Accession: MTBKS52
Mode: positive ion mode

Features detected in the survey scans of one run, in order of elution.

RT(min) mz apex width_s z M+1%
5.35 110.021 3.9e1 6 - -
5.36 112.018 4.2e1 10 - -
5.39 520.231 5.1e1 5 - -
5.39 141.957 4.7e1 7 - -
5.40 185.124 3.3e1 3 - -
5.42 130.967 8.3e1 4 - -
5.43 801.261 1.4e1 4 - -
5.44 102.016 1.2e1 4 - -
5.45 145.941 1.5e1 3 - -
5.45 114.984 8.1e0 4 - -
5.45 158.004 3.4e1 5 - -
5.45 149.955 1.1e1 8 - -
5.46 100.510 1.3e1 7 - -
5.48 741.186 2.6e1 3 - -
5.49 113.970 4.3e1 6 - -
5.49 128.950 2.7e1 3 - -
5.49 159.970 2.7e1 5 - -
5.49 129.040 1.1e1 4 - -
5.50 141.963 5.9e1 10 - -
5.51 111.981 1.2e1 6 - -
5.52 746.202 4.2e1 3 - -
5.52 714.166 2.8e1 2 - -
5.52 139.032 1.2e1 3 - -
5.55 781.225 6.1e0 4 - -
5.56 836.357 9.7e0 2 - -
5.56 801.236 6.1e1 4 - -
5.56 101.043 9.1e0 9 - -
5.58 451.217 3.4e1 5 - -
5.58 110.014 3.1e1 4 - -
5.58 201.008 2.5e1 4 - -
5.58 111.526 1.6e1 3 - -
5.58 637.257 9.1e0 4 - -
5.60 744.217 9.1e0 4 - -
5.61 102.015 1.1e1 4 - -
5.62 111.983 1.6e1 2 - -
5.63 112.017 4.7e1 5 - -
5.64 130.012 1.5e1 3 - -
5.65 141.965 5.8e1 5 - -
5.65 117.930 6.1e0 4 - -
5.66 771.238 3.4e1 4 - -
5.67 159.965 2.3e1 5 - -
5.67 199.998 8.1e0 6 - -
5.68 182.986 2.9e1 4 - -
5.68 125.973 6.1e0 6 - -
5.71 143.964 1.5e1 4 - -
5.71 139.026 7.3e0 4 - -
5.72 128.960 3.6e1 5 - -
5.72 171.996 2.5e1 4 - -
5.72 711.186 7.4e1 3 - -
5.74 771.228 6.9e1 3 - -
5.75 141.955 4.1e1 4 - -
5.75 158.003 2.9e1 7 - -
5.75 154.997 2.3e1 4 - -
5.76 129.043 8.4e0 6 - -
5.77 112.521 1.1e1 12 - -
5.78 102.020 2.1e1 3 - -
5.78 457.165 1.1e1 3 - -
5.78 182.977 3.8e1 4 - -
5.81 117.939 4.6e0 4 - -
5.82 141.962 6.2e1 33 - -
5.83 111.520 1.5e1 5 - -
5.83 202.961 1.2e1 5 - -
5.84 112.018 4.8e1 15 - -
5.84 110.522 7.7e0 6 - -
5.85 241.903 1.6e1 8 - -
5.85 689.247 1.1e1 5 - -
5.86 129.038 1.4e1 6 - -
5.87 113.966 5.0e1 14 - -
5.88 128.955 3.1e1 4 - -
5.89 114.967 8.8e0 10 - -
5.90 182.980 2.4e1 4 - -
5.90 169.985 1.4e1 3 - -
5.94 111.521 1.5e1 8 - -
5.95 112.015 5.3e1 3 - -
5.96 156.989 1.4e1 3 - -
5.98 685.151 1.3e1 4 - -
5.98 115.960 9.1e0 4 - -
6.05 451.259 9.2e1 4 - -
6.06 775.215 3.3e1 6 - -
6.09 176.971 1.0e1 6 - -
6.10 659.195 5.3e1 5 - -
6.11 110.020 4.0e1 10 - -
6.11 171.986 1.8e1 3 - -
6.12 200.997 2.0e1 5 - -
6.12 200.008 9.1e0 4 - -
6.14 128.953 4.0e1 8 - -
6.14 184.978 2.6e1 4 - -
6.14 117.940 1.0e1 11 - -
6.14 143.042 8.0e0 4 - -
6.15 111.526 1.2e1 5 - -
6.17 184.986 3.0e1 4 - -
6.19 113.968 4.5e1 10 - -
6.22 112.015 5.2e1 4 - -
6.22 110.018 4.0e1 6 - -
6.24 158.007 4.1e1 9 - -
6.24 101.038 9.0e0 7 - -
6.25 102.018 1.6e1 8 - -
6.27 184.979 1.8e1 4 - -
6.27 131.968 1.0e1 3 - -
6.27 128.958 4.2e1 7 - -
6.27 179.148 3.7e1 6 - -
6.27 290.223 1.5e1 4 - -
6.29 100.509 1.8e1 12 - -
6.29 151.956 7.1e0 4 - -
6.30 689.224 5.9e1 4 - -
6.30 182.989 3.9e1 4 - -
6.30 113.962 3.0e1 5 - -
6.32 186.960 9.3e1 14 - -
6.32 172.979 1.7e1 5 - -
6.32 143.961 1.1e1 6 - -
6.34 159.964 2.0e1 6 - -
6.35 112.019 5.8e1 10 - -
6.38 165.985 1.3e1 5 - -
6.38 201.017 1.5e1 3 - -
6.41 115.977 7.1e0 2 - -
6.43 200.003 1.5e1 5 - -
6.43 147.048 5.1e0 5 - -
6.44 158.004 3.3e1 4 - -
6.45 111.987 1.3e1 5 - -
6.45 129.051 9.8e0 5 - -
6.48 130.026 6.6e0 4 - -
6.49 141.964 6.5e1 13 - -
6.49 128.955 4.3e1 12 - -
6.49 149.957 2.3e1 5 - -
6.51 159.971 3.0e1 4 - -
6.51 236.949 1.0e1 4 - -
6.52 171.992 2.8e1 14 - -
6.53 131.968 8.1e0 5 - -
6.53 114.990 6.5e0 7 - -
6.55 111.517 1.8e1 5 - -
6.55 113.017 1.4e1 5 - -
6.58 113.964 2.9e1 9 - -
6.58 100.503 1.4e1 4 - -
6.60 156.965 2.9e1 4 - -
6.60 158.004 2.5e1 3 - -
6.61 113.011 1.5e1 4 - -
6.62 112.018 6.4e1 16 - -
6.62 159.973 3.0e1 4 - -
6.64 141.965 6.3e1 3 - -
6.64 128.957 3.7e1 8 - -
6.64 145.929 1.0e1 3 - -
6.64 153.956 7.4e0 4 - -
6.65 111.980 8.6e0 5 - -
6.65 110.021 5.3e1 39 - -
6.65 223.980 1.2e1 4 - -
6.69 101.061 8.4e0 5 - -
6.70 101.045 1.4e1 3 - -
6.71 149.956 2.2e1 3 - -
6.71 141.960 5.6e1 2 - -
6.75 128.952 3.4e1 7 - -
6.75 112.516 8.7e0 5 - -
6.76 158.011 2.9e1 7 - -
6.76 112.521 1.1e1 11 - -
6.77 141.960 5.3e1 2 - -
6.77 113.968 4.2e1 7 - -
6.77 111.518 1.5e1 6 - -
6.78 156.973 3.2e1 10 - -
6.80 154.979 1.7e1 4 - -
6.80 112.966 6.1e0 4 - -
6.80 143.033 5.1e0 3 - -
6.81 112.016 7.0e1 8 1 14
6.83 165.987 9.1e0 7 - -
6.87 199.990 1.3e1 4 - -
6.87 110.521 8.1e0 3 - -
6.87 176.970 8.1e0 3 - -
6.89 188.977 8.1e0 5 - -
6.90 154.989 3.4e1 3 - -
6.92 271.196 8.1e1 4 1 19
6.92 113.964 4.5e1 18 - -
6.92 311.190 2.6e1 4 - -
6.92 117.940 7.6e0 5 - -
6.93 169.989 1.4e1 9 - -
6.93 113.014 1.1e1 6 - -
6.93 509.325 4.3e0 4 - -
6.94 156.964 2.2e1 3 - -
6.95 141.964 5.7e1 11 - -
6.95 241.879 1.8e1 4 - -
6.96 100.509 2.3e1 6 - -
6.97 144.978 7.1e0 3 - -
6.98 241.890 2.1e1 5 - -
6.98 113.020 1.0e1 4 - -
7.00 601.337 6.1e0 3 - -
7.01 110.023 5.6e1 6 - -
7.01 182.982 3.2e1 5 - -
7.01 184.977 2.6e1 5 - -
7.01 111.520 2.1e1 7 - -
7.03 139.026 1.1e1 7 - -
7.04 100.510 2.6e1 2 - -
7.04 652.216 1.2e1 3 - -
7.04 147.966 9.4e0 5 - -
7.04 102.046 6.1e0 5 - -
7.06 241.895 2.3e1 3 - -
7.07 114.973 1.1e1 5 - -
7.09 111.526 2.2e1 7 - -
7.11 113.968 4.3e1 5 - -
7.12 110.017 6.2e1 4 - -
7.14 275.885 9.1e0 3 - -
7.15 128.957 5.3e1 12 - -
7.15 185.978 7.1e0 5 - -
7.15 115.986 4.1e0 3 - -
